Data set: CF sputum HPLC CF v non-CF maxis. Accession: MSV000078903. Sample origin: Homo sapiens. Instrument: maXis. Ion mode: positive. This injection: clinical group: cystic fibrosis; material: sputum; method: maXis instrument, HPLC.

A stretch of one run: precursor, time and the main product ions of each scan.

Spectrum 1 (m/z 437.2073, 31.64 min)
121.103, 14 | 149.090, 16 | 159.091, 15 | 159.124, 16 | 169.044, 24 | 169.076, 15 | 184.075, 22 | 184.891, 15 | 194.155, 21 | 199.168, 15 | 202.973, 14 | 223.095, 15 | 259.086, 16 | 264.263, 18 | 273.120, 16 | 293.084, 18 | 303.121, 100 | 304.124, 27 | 306.126, 14 | 357.163, 16 | 435.302, 16 | 435.440, 16

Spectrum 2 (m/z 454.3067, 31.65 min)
88.902, 3 | 95.085, 7 | 109.101, 14 | 119.089, 3 | 127.151, 6 | 135.119, 3 | 153.022, 3 | 163.154, 3 | 180.038, 3 | 221.221, 3 | 239.235, 13 | 257.247, 12 | 258.243, 3 | 275.259, 7 | 282.278, 5 | 311.769, 3 | 313.273, 100 | 314.276, 18 | 315.281, 4 | 316.180, 4 | 332.157, 3 | 337.264, 3

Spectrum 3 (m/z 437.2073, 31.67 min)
108.058, 8 | 117.990, 9 | 162.921, 8 | 175.024, 8 | 183.970, 8 | 199.030, 9 | 221.089, 10 | 231.208, 12 | 244.256, 8 | 258.890, 8 | 259.088, 34 | 303.119, 100 | 304.124, 16 | 305.121, 7 | 310.776, 10 | 417.673, 10 | 435.282, 8

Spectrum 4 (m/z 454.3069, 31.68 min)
95.084, 8 | 109.103, 15 | 117.091, 5 | 123.117, 10 | 127.109, 6 | 135.116, 9 | 137.135, 5 | 138.133, 5 | 159.139, 5 | 163.149, 5 | 201.181, 5 | 219.221, 5 | 239.232, 14 | 257.250, 9 | 275.260, 6 | 282.275, 19 | 283.280, 7 | 311.307, 5 | 313.273, 100 | 313.340, 5 | 314.276, 30 | 315.282, 8

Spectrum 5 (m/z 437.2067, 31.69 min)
113.075, 10 | 124.998, 9 | 129.102, 8 | 173.020, 8 | 191.018, 8 | 196.985, 10 | 198.192, 9 | 200.995, 10 | 201.015, 9 | 214.953, 10 | 223.094, 8 | 259.092, 8 | 260.105, 10 | 303.120, 100 | 304.122, 24 | 313.271, 9 | 314.168, 9 | 331.151, 13 | 417.304, 9 | 435.190, 9

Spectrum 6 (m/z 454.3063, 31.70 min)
89.058, 7 | 95.086, 8 | 102.905, 7 | 103.076, 7 | 109.104, 14 | 111.084, 9 | 127.149, 7 | 137.133, 12 | 155.013, 7 | 165.160, 7 | 169.013, 7 | 184.072, 7 | 201.181, 7 | 215.195, 7 | 239.238, 14 | 257.246, 13 | 282.275, 13 | 313.271, 100 | 314.278, 35 | 315.285, 8 | 316.289, 7 | 436.182, 7

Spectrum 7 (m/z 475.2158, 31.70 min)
120.965, 23 | 122.974, 4 | 128.070, 100 | 129.076, 6 | 130.074, 5 | 137.132, 4 | 164.007, 9 | 184.143, 5 | 201.162, 4 | 213.090, 8 | 237.024, 5 | 239.231, 7 | 257.171, 4 | 270.184, 4 | 292.073, 69 | 293.079, 10 | 294.074, 5 | 313.276, 21 | 314.271, 16 | 337.289, 5 | 421.179, 4 | 434.231, 9

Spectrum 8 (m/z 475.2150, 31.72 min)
56.015, 4 | 109.106, 4 | 120.966, 15 | 124.109, 4 | 128.070, 100 | 129.072, 8 | 130.073, 4 | 147.990, 4 | 164.011, 6 | 184.032, 4 | 207.092, 4 | 213.086, 8 | 225.085, 4 | 239.249, 4 | 278.970, 4 | 292.074, 47 | 293.075, 8 | 313.274, 19 | 314.286, 7 | 337.272, 7 | 415.213, 4 | 433.233, 10

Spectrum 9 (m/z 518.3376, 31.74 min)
120.967, 2 | 146.982, 100 | 147.987, 5 | 148.987, 2 | 164.993, 4 | 184.071, 4 | 239.238, 6 | 257.244, 2 | 313.273, 71 | 314.278, 18 | 335.255, 6 | 459.246, 31 | 460.251, 7

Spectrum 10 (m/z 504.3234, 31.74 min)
95.086, 13 | 105.070, 9 | 107.086, 10 | 109.102, 11 | 117.071, 10 | 120.965, 10 | 121.100, 10 | 133.101, 8 | 137.130, 8 | 146.981, 8 | 149.131, 7 | 161.133, 8 | 163.148, 7 | 175.144, 8 | 184.072, 35 | 187.148, 7 | 303.120, 7 | 340.294, 7 | 363.289, 100 | 364.292, 32 | 437.197, 9 | 459.251, 10

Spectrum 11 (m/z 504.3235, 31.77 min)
95.085, 13 | 109.063, 9 | 109.102, 16 | 123.126, 12 | 125.001, 15 | 133.100, 12 | 135.114, 9 | 146.982, 15 | 147.117, 12 | 163.147, 13 | 164.008, 22 | 184.073, 40 | 201.160, 10 | 233.214, 9 | 283.119, 8 | 289.247, 9 | 332.291, 15 | 339.292, 12 | 363.290, 100 | 364.292, 15 | 437.208, 16 | 459.252, 13

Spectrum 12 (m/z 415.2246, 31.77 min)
91.055, 8 | 99.043, 6 | 103.058, 7 | 104.061, 8 | 105.001, 6 | 105.072, 7 | 107.088, 6 | 110.975, 6 | 115.052, 6 | 119.086, 100 | 120.091, 25 | 121.090, 8 | 133.064, 11 | 135.079, 16 | 136.084, 15 | 137.083, 7 | 168.998, 7 | 199.134, 9 | 321.212, 6 | 330.359, 7 | 337.027, 7 | 337.206, 8

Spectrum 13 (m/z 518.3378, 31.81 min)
104.107, 3 | 109.099, 3 | 123.119, 2 | 146.981, 100 | 148.988, 3 | 164.989, 3 | 184.074, 6 | 239.234, 3 | 257.245, 4 | 282.280, 2 | 313.273, 56 | 314.275, 18 | 335.252, 4 | 459.248, 26 | 460.247, 6 | 461.249, 2 | 500.461, 2

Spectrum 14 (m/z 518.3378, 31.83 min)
49.976, 3 | 104.105, 7 | 113.058, 3 | 124.999, 5 | 133.086, 6 | 146.981, 100 | 147.984, 7 | 165.164, 4 | 166.996, 4 | 167.981, 3 | 179.108, 3 | 184.074, 18 | 219.207, 3 | 239.237, 6 | 257.246, 5 | 258.110, 4 | 313.273, 74 | 314.276, 25 | 315.279, 9 | 335.259, 4 | 459.248, 40 | 460.251, 13

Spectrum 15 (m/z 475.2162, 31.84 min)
98.980, 3 | 110.072, 4 | 120.963, 6 | 128.071, 100 | 129.073, 12 | 146.081, 7 | 165.174, 4 | 170.054, 4 | 184.135, 4 | 198.977, 3 | 213.085, 8 | 221.219, 3 | 226.951, 4 | 245.085, 5 | 292.075, 72 | 293.076, 17 | 294.075, 7 | 304.074, 4 | 314.272, 5 | 337.271, 6 | 415.224, 4 | 433.225, 8

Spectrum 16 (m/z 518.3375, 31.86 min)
90.976, 5 | 95.054, 5 | 104.104, 5 | 111.120, 5 | 125.004, 6 | 128.951, 5 | 138.973, 5 | 146.981, 100 | 147.980, 5 | 158.971, 5 | 169.161, 5 | 184.073, 37 | 207.983, 6 | 257.066, 6 | 259.136, 5 | 281.096, 5 | 282.280, 5 | 313.272, 63 | 314.278, 14 | 335.256, 5 | 459.249, 36 | 460.254, 18

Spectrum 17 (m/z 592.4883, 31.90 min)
87.919, 6 | 98.986, 6 | 103.044, 7 | 104.107, 100 | 105.070, 6 | 105.108, 10 | 124.997, 12 | 184.073, 45 | 185.164, 6 | 226.946, 6 | 263.165, 7 | 284.130, 6 | 288.923, 6 | 291.194, 7 | 298.308, 26 | 299.312, 15 | 323.865, 6 | 337.099, 6 | 375.275, 6 | 400.206, 9 | 505.232, 6 | 534.200, 7

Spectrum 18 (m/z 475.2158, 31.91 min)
110.060, 6 | 120.967, 3 | 128.070, 100 | 129.073, 8 | 133.051, 3 | 135.120, 4 | 163.103, 3 | 164.008, 3 | 195.004, 3 | 213.091, 8 | 224.063, 3 | 224.087, 3 | 225.089, 7 | 292.075, 65 | 293.078, 10 | 294.069, 5 | 313.272, 7 | 314.275, 4 | 337.278, 3 | 338.847, 3 | 433.234, 12 | 434.235, 4

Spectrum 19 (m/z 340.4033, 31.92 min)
95.087, 78 | 114.135, 100 | 124.999, 66 | 130.993, 59 | 184.070, 56 | 264.214, 62 | 266.140, 75 | 310.345, 59

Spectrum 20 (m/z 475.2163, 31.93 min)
124.981, 4 | 127.834, 3 | 127.919, 4 | 128.070, 100 | 129.075, 7 | 137.005, 3 | 140.147, 6 | 176.993, 3 | 177.089, 4 | 181.050, 4 | 213.090, 4 | 225.085, 3 | 292.075, 56 | 293.080, 12 | 294.070, 4 | 313.273, 12 | 337.273, 4 | 346.157, 3 | 353.264, 5 | 415.225, 4 | 433.231, 18 | 434.241, 3

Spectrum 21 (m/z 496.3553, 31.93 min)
104.107, 35 | 122.060, 2 | 125.001, 3 | 158.967, 3 | 166.929, 2 | 167.977, 3 | 181.024, 2 | 184.073, 100 | 185.077, 10 | 186.071, 3 | 186.090, 2 | 258.107, 4 | 270.274, 4 | 313.276, 4 | 361.221, 2 | 478.324, 4

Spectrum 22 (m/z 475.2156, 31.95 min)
120.965, 2 | 128.070, 100 | 129.074, 5 | 130.075, 4 | 145.999, 2 | 195.000, 10 | 213.087, 3 | 213.162, 2 | 291.775, 2 | 292.075, 58 | 293.076, 12 | 294.065, 4 | 295.068, 2 | 304.077, 4 | 313.275, 8 | 314.280, 2 | 337.270, 5 | 353.267, 4 | 415.223, 3 | 416.220, 4 | 433.233, 11 | 434.232, 3

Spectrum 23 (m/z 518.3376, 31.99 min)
104.107, 63 | 120.864, 8 | 121.102, 8 | 133.106, 7 | 146.983, 34 | 184.071, 21 | 185.026, 8 | 239.243, 9 | 264.256, 8 | 272.302, 9 | 275.269, 8 | 313.279, 8 | 319.280, 8 | 325.255, 7 | 350.380, 8 | 412.311, 9 | 415.229, 13 | 433.293, 8 | 448.353, 8 | 459.249, 100 | 460.253, 31 | 460.375, 7

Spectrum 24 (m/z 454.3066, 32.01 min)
111.117, 18 | 123.115, 7 | 137.137, 7 | 173.016, 13 | 173.148, 7 | 175.013, 7 | 181.058, 9 | 191.106, 9 | 216.065, 7 | 227.120, 7 | 229.151, 8 | 230.936, 7 | 239.240, 11 | 240.237, 11 | 245.267, 7 | 257.248, 7 | 282.279, 16 | 283.286, 7 | 313.273, 100 | 314.281, 30 | 338.276, 7 | 342.255, 7

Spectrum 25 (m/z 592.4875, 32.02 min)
104.107, 100 | 105.111, 4 | 125.003, 10 | 129.086, 5 | 179.177, 6 | 182.028, 5 | 184.073, 32 | 249.928, 6 | 285.086, 6 | 298.308, 4 | 337.101, 6 | 479.336, 5 | 517.369, 5 | 522.287, 5 | 524.272, 5 | 525.764, 5 | 531.258, 5 | 532.372, 5

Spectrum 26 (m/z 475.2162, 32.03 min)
61.992, 4 | 120.967, 5 | 128.070, 100 | 135.007, 3 | 146.085, 3 | 163.144, 3 | 164.002, 3 | 195.000, 11 | 213.086, 4 | 224.081, 4 | 225.088, 5 | 292.075, 52 | 293.081, 10 | 294.074, 6 | 313.273, 18 | 314.278, 4 | 337.277, 4 | 353.273, 4 | 415.222, 3 | 433.233, 22 | 434.236, 7 | 435.238, 4

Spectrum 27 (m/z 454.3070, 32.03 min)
95.089, 7 | 119.089, 5 | 137.048, 7 | 142.020, 6 | 155.012, 12 | 162.140, 6 | 183.060, 6 | 198.010, 6 | 198.052, 10 | 239.237, 7 | 241.242, 5 | 256.111, 6 | 257.251, 5 | 272.017, 6 | 282.280, 21 | 312.805, 5 | 313.274, 100 | 314.277, 20 | 315.282, 5 | 343.868, 5 | 381.265, 6 | 451.237, 6

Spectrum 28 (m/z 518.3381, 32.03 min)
96.094, 6 | 104.107, 55 | 105.112, 5 | 109.133, 5 | 128.144, 4 | 138.060, 6 | 141.095, 5 | 146.981, 30 | 184.072, 14 | 191.179, 4 | 275.101, 5 | 300.099, 4 | 313.272, 16 | 314.282, 5 | 335.280, 4 | 349.082, 4 | 383.216, 5 | 415.224, 5 | 447.280, 4 | 459.249, 100 | 460.251, 33 | 461.256, 10

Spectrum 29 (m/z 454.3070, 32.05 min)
98.988, 5 | 111.082, 5 | 137.046, 5 | 139.113, 4 | 145.126, 5 | 146.986, 5 | 155.011, 6 | 159.978, 4 | 165.092, 4 | 174.023, 4 | 198.049, 7 | 219.206, 5 | 226.095, 6 | 237.222, 5 | 239.237, 17 | 282.277, 11 | 283.280, 7 | 284.291, 5 | 289.835, 5 | 313.273, 100 | 314.279, 19 | 315.268, 5

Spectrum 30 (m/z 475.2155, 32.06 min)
120.965, 10 | 128.034, 3 | 128.071, 100 | 129.072, 4 | 140.146, 4 | 145.997, 3 | 176.998, 3 | 184.132, 4 | 195.002, 12 | 213.089, 4 | 216.065, 3 | 225.088, 7 | 292.075, 59 | 293.080, 12 | 313.272, 23 | 314.278, 4 | 331.056, 3 | 414.150, 3 | 415.229, 7 | 433.233, 30 | 434.241, 12 | 455.877, 3

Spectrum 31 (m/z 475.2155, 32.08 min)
120.966, 7 | 128.025, 5 | 128.070, 100 | 129.074, 8 | 130.091, 4 | 176.994, 8 | 195.004, 7 | 212.074, 4 | 223.066, 4 | 263.252, 4 | 290.116, 6 | 292.074, 76 | 293.079, 25 | 294.079, 8 | 313.274, 30 | 314.277, 10 | 354.262, 8 | 415.227, 9 | 416.223, 5 | 433.232, 45 | 434.235, 11 | 435.240, 6

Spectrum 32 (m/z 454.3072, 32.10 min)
98.985, 5 | 104.106, 6 | 108.087, 4 | 119.085, 5 | 123.119, 6 | 124.118, 4 | 142.027, 5 | 155.009, 15 | 167.062, 4 | 173.019, 4 | 184.885, 4 | 185.150, 4 | 195.812, 5 | 216.063, 4 | 221.237, 4 | 239.234, 16 | 258.254, 5 | 282.280, 12 | 283.280, 5 | 313.273, 100 | 314.278, 38 | 315.282, 6

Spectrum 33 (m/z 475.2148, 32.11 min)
95.083, 3 | 120.965, 6 | 128.071, 100 | 129.073, 4 | 130.082, 3 | 145.995, 5 | 164.024, 3 | 171.017, 3 | 176.995, 5 | 195.003, 10 | 213.091, 10 | 292.075, 54 | 292.122, 3 | 293.077, 7 | 294.074, 5 | 313.274, 19 | 314.279, 5 | 353.267, 5 | 415.226, 9 | 416.223, 3 | 433.230, 29 | 434.234, 8

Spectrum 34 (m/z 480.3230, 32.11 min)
93.068, 9 | 97.101, 6 | 109.099, 15 | 111.117, 9 | 121.100, 17 | 123.119, 6 | 128.070, 9 | 135.117, 22 | 139.110, 8 | 149.131, 10 | 151.147, 9 | 153.125, 9 | 194.998, 9 | 247.240, 10 | 265.248, 14 | 308.290, 10 | 314.279, 8 | 337.269, 8 | 338.274, 8 | 339.290, 100 | 340.292, 23 | 434.234, 8

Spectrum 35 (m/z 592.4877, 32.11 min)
96.029, 5 | 97.100, 4 | 103.930, 6 | 104.107, 100 | 105.110, 7 | 123.117, 5 | 138.062, 4 | 146.983, 7 | 163.037, 5 | 184.074, 34 | 186.075, 4 | 191.138, 4 | 219.177, 6 | 226.959, 5 | 242.919, 5 | 259.168, 5 | 283.146, 5 | 335.153, 5 | 358.276, 5 | 368.272, 6 | 391.019, 5 | 524.273, 7

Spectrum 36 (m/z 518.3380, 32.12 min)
104.107, 58 | 105.113, 5 | 106.114, 2 | 146.981, 24 | 156.984, 2 | 164.994, 3 | 176.994, 4 | 183.073, 3 | 184.071, 9 | 195.125, 2 | 203.010, 2 | 227.034, 2 | 237.107, 2 | 248.986, 2 | 257.245, 5 | 313.276, 17 | 314.279, 6 | 415.212, 5 | 459.105, 2 | 459.247, 100 | 460.249, 25 | 461.257, 2

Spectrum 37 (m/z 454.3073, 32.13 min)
95.091, 5 | 97.065, 5 | 98.982, 5 | 109.105, 5 | 119.087, 10 | 123.117, 9 | 129.089, 5 | 131.104, 6 | 155.009, 14 | 159.126, 5 | 197.052, 6 | 239.239, 5 | 243.818, 5 | 255.021, 6 | 257.250, 7 | 281.169, 5 | 282.279, 32 | 283.277, 8 | 313.273, 100 | 314.277, 23 | 315.276, 10 | 452.213, 6

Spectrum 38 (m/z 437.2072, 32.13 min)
104.104, 6 | 123.044, 5 | 150.055, 5 | 160.985, 5 | 169.042, 7 | 227.058, 6 | 259.094, 12 | 296.100, 6 | 302.114, 5 | 303.117, 15 | 303.162, 7 | 304.126, 4 | 305.124, 10 | 355.320, 7 | 380.387, 100 | 381.392, 16 | 381.437, 7 | 435.181, 5

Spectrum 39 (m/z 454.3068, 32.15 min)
95.088, 4 | 121.102, 3 | 123.114, 3 | 125.097, 3 | 142.026, 4 | 151.151, 4 | 155.011, 9 | 187.176, 4 | 189.222, 3 | 191.141, 4 | 214.254, 3 | 238.907, 4 | 239.236, 5 | 257.242, 9 | 269.123, 3 | 282.279, 18 | 283.278, 3 | 309.166, 3 | 311.253, 4 | 313.274, 100 | 314.277, 24 | 323.164, 3

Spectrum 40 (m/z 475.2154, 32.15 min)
120.967, 8 | 128.070, 100 | 129.076, 9 | 130.075, 6 | 184.075, 4 | 195.002, 7 | 211.072, 5 | 225.090, 7 | 290.060, 4 | 292.074, 45 | 293.075, 8 | 294.073, 8 | 295.077, 5 | 313.272, 19 | 314.273, 9 | 335.256, 3 | 337.277, 3 | 415.224, 9 | 416.227, 3 | 433.231, 31 | 434.234, 9 | 435.243, 4

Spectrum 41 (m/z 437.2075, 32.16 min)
158.976, 4 | 169.047, 4 | 174.995, 4 | 243.003, 4 | 254.906, 4 | 259.095, 4 | 286.067, 4 | 303.118, 7 | 304.130, 4 | 362.234, 4 | 363.378, 4 | 364.185, 4 | 379.349, 3 | 380.388, 100 | 380.448, 4 | 381.395, 20

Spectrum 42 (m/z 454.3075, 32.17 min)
92.955, 4 | 98.985, 3 | 109.106, 3 | 120.083, 3 | 120.962, 3 | 123.116, 4 | 147.116, 3 | 155.013, 9 | 165.054, 3 | 179.180, 3 | 216.061, 6 | 239.235, 11 | 257.246, 6 | 282.278, 16 | 283.059, 4 | 283.280, 10 | 298.307, 5 | 298.943, 4 | 313.273, 100 | 314.277, 16 | 324.293, 3 | 351.210, 3

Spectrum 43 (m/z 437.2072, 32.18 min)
163.017, 4 | 169.047, 4 | 189.006, 4 | 221.047, 5 | 259.100, 4 | 292.240, 4 | 299.067, 5 | 303.079, 4 | 303.120, 16 | 304.125, 7 | 311.162, 5 | 313.174, 4 | 335.171, 2 | 380.388, 100 | 381.391, 32 | 422.440, 4

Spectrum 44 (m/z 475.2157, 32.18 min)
120.966, 7 | 128.071, 100 | 138.977, 3 | 140.148, 4 | 185.156, 3 | 195.007, 5 | 214.091, 4 | 225.090, 3 | 232.210, 3 | 290.054, 4 | 292.074, 54 | 293.076, 9 | 294.071, 4 | 313.273, 21 | 314.272, 6 | 337.276, 5 | 353.268, 4 | 415.216, 4 | 416.228, 3 | 433.231, 34 | 434.232, 16 | 435.238, 4

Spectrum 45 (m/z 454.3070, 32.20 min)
95.087, 3 | 97.100, 3 | 109.102, 5 | 113.975, 3 | 121.105, 3 | 142.024, 4 | 143.154, 3 | 151.153, 3 | 155.011, 6 | 187.027, 3 | 191.161, 4 | 196.946, 4 | 198.056, 3 | 237.220, 4 | 239.235, 4 | 282.278, 21 | 283.282, 7 | 313.272, 100 | 314.281, 25 | 315.281, 4 | 316.837, 3 | 434.448, 4

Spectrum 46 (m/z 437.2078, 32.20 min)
98.984, 3 | 109.106, 4 | 120.087, 3 | 129.068, 3 | 151.151, 3 | 156.994, 3 | 169.047, 4 | 189.003, 3 | 213.037, 3 | 232.161, 3 | 234.107, 3 | 243.089, 3 | 257.114, 3 | 259.095, 5 | 303.124, 10 | 304.122, 4 | 305.166, 4 | 321.149, 3 | 363.962, 4 | 380.387, 100 | 381.393, 27 | 381.805, 3

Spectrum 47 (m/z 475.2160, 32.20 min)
95.087, 4 | 120.966, 7 | 128.071, 100 | 129.071, 5 | 175.145, 3 | 176.991, 4 | 195.001, 11 | 210.202, 3 | 239.239, 4 | 290.063, 4 | 292.075, 67 | 293.076, 10 | 294.081, 7 | 313.273, 26 | 314.277, 7 | 353.265, 5 | 415.224, 4 | 416.221, 4 | 433.232, 52 | 434.233, 13 | 435.237, 4 | 438.248, 4

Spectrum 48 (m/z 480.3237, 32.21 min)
97.101, 8 | 107.084, 10 | 109.102, 5 | 111.081, 6 | 123.118, 7 | 125.101, 5 | 128.069, 6 | 135.117, 8 | 139.110, 8 | 145.997, 5 | 149.134, 12 | 191.174, 5 | 239.258, 4 | 247.246, 5 | 265.249, 10 | 308.295, 8 | 314.275, 5 | 337.275, 6 | 339.290, 100 | 340.294, 32 | 341.294, 12 | 434.235, 6

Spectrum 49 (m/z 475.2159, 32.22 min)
120.965, 15 | 128.070, 100 | 129.074, 7 | 164.012, 6 | 167.027, 4 | 176.991, 9 | 184.131, 6 | 195.001, 21 | 213.084, 6 | 225.083, 4 | 226.950, 4 | 292.074, 81 | 293.079, 13 | 294.074, 7 | 304.066, 7 | 313.274, 41 | 314.278, 10 | 353.264, 11 | 415.225, 8 | 433.233, 61 | 434.232, 24 | 435.239, 5

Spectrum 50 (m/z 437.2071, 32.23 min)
115.111, 3 | 225.076, 3 | 259.101, 3 | 268.266, 3 | 282.006, 3 | 287.964, 3 | 303.119, 14 | 304.119, 4 | 313.287, 3 | 327.798, 3 | 350.946, 3 | 380.388, 100 | 381.393, 28 | 382.390, 3 | 395.186, 3 | 404.373, 3

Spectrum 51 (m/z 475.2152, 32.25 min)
120.967, 7 | 128.071, 100 | 129.081, 8 | 145.028, 2 | 146.000, 3 | 164.008, 3 | 176.992, 3 | 195.004, 10 | 213.089, 3 | 225.087, 3 | 292.075, 55 | 293.078, 16 | 294.075, 6 | 313.275, 22 | 314.276, 5 | 337.278, 4 | 353.265, 8 | 415.227, 7 | 416.219, 5 | 433.003, 2 | 433.234, 46 | 434.235, 10

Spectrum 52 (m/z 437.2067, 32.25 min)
97.106, 3 | 111.126, 3 | 139.148, 2 | 160.121, 2 | 164.070, 2 | 177.113, 3 | 182.160, 2 | 184.075, 3 | 196.029, 2 | 241.054, 3 | 243.083, 2 | 255.936, 4 | 259.093, 2 | 259.123, 3 | 303.119, 9 | 304.124, 7 | 306.097, 2 | 320.176, 2 | 380.389, 100 | 381.392, 17 | 381.451, 2 | 435.145, 2

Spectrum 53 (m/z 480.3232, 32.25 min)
95.088, 5 | 111.117, 10 | 121.102, 13 | 123.117, 6 | 128.075, 7 | 135.115, 12 | 139.114, 8 | 149.129, 9 | 173.019, 7 | 177.161, 6 | 198.052, 6 | 247.245, 8 | 265.254, 13 | 308.293, 13 | 332.813, 5 | 339.288, 100 | 340.290, 27 | 341.299, 9 | 416.222, 5 | 434.236, 12 | 435.232, 6 | 478.340, 4

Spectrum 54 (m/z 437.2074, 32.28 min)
104.104, 3 | 109.102, 6 | 169.048, 3 | 181.008, 2 | 184.070, 2 | 187.008, 3 | 223.109, 3 | 257.015, 3 | 259.090, 6 | 265.175, 2 | 269.165, 2 | 278.186, 3 | 303.121, 15 | 304.123, 2 | 324.717, 2 | 350.849, 2 | 361.247, 3 | 372.212, 2 | 380.388, 100 | 381.392, 13

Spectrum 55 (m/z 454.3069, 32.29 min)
95.086, 2 | 97.101, 3 | 98.983, 7 | 109.103, 4 | 123.116, 5 | 142.028, 3 | 151.146, 3 | 155.008, 6 | 173.023, 4 | 216.070, 3 | 239.234, 5 | 257.252, 4 | 282.279, 12 | 283.286, 3 | 283.996, 2 | 313.274, 100 | 314.228, 2 | 314.274, 23 | 315.283, 2

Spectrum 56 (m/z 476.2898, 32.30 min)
95.087, 5 | 120.966, 12 | 128.070, 100 | 129.073, 6 | 145.997, 8 | 195.004, 20 | 213.088, 5 | 292.075, 60 | 293.078, 17 | 294.075, 7 | 308.296, 5 | 313.274, 42 | 314.277, 7 | 335.260, 6 | 339.288, 22 | 353.264, 9 | 354.274, 6 | 415.222, 14 | 416.224, 5 | 433.233, 75 | 434.233, 26 | 435.239, 8

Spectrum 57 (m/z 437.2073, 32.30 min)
114.052, 3 | 124.999, 3 | 137.133, 3 | 146.984, 3 | 147.002, 3 | 151.143, 3 | 163.108, 4 | 165.159, 4 | 186.989, 3 | 239.230, 4 | 249.184, 3 | 266.293, 3 | 275.088, 3 | 303.124, 11 | 323.325, 3 | 380.337, 3 | 380.389, 100 | 381.391, 20 | 382.001, 3 | 390.241, 3 | 417.121, 3 | 418.153, 4

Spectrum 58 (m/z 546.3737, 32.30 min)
91.048, 3 | 104.107, 42 | 105.086, 3 | 105.107, 6 | 120.960, 3 | 124.999, 9 | 128.074, 3 | 146.979, 19 | 153.132, 3 | 173.145, 3 | 181.024, 5 | 184.073, 100 | 185.078, 7 | 252.256, 4 | 258.117, 8 | 339.293, 9 | 361.272, 5 | 363.288, 4 | 376.388, 4 | 486.263, 5 | 529.352, 6 | 544.342, 4

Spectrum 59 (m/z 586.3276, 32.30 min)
104.107, 100 | 105.110, 10 | 137.057, 9 | 146.983, 12 | 169.083, 9 | 197.982, 9 | 198.974, 8 | 220.967, 10 | 264.285, 8 | 265.959, 8 | 270.148, 8 | 313.265, 9 | 329.210, 10 | 381.233, 9 | 437.207, 8 | 459.248, 100 | 460.253, 22 | 518.326, 42 | 518.446, 8 | 519.326, 20 | 520.331, 9 | 529.359, 26

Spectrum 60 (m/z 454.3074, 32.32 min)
95.084, 4 | 98.985, 4 | 109.101, 4 | 123.117, 2 | 124.016, 3 | 127.149, 3 | 137.131, 3 | 138.139, 2 | 155.009, 6 | 169.050, 2 | 216.065, 3 | 239.234, 5 | 240.241, 3 | 257.248, 3 | 280.982, 2 | 282.278, 15 | 283.285, 3 | 313.273, 100 | 314.276, 23 | 315.276, 6

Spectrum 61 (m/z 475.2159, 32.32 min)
120.965, 30 | 128.070, 100 | 129.072, 10 | 145.998, 7 | 164.008, 4 | 184.132, 5 | 195.003, 16 | 213.087, 5 | 290.063, 5 | 292.075, 56 | 292.113, 4 | 293.080, 12 | 294.071, 6 | 313.274, 36 | 314.276, 17 | 335.250, 4 | 337.274, 5 | 354.265, 6 | 415.221, 18 | 416.225, 5 | 433.231, 86 | 434.232, 32

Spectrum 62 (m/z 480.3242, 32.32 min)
109.101, 9 | 111.116, 14 | 120.965, 4 | 121.102, 9 | 135.118, 11 | 139.112, 4 | 149.134, 5 | 163.146, 4 | 177.163, 4 | 195.005, 5 | 198.048, 5 | 247.239, 7 | 265.253, 8 | 308.295, 6 | 315.275, 5 | 337.272, 10 | 338.996, 4 | 339.290, 100 | 340.292, 22 | 341.299, 7 | 434.237, 10 | 435.248, 4

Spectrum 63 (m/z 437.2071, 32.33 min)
97.098, 3 | 121.089, 3 | 128.976, 4 | 157.104, 3 | 184.072, 3 | 219.168, 3 | 221.056, 4 | 226.947, 3 | 235.030, 3 | 303.122, 3 | 314.224, 4 | 321.141, 3 | 339.297, 4 | 359.330, 3 | 380.388, 100 | 381.392, 18
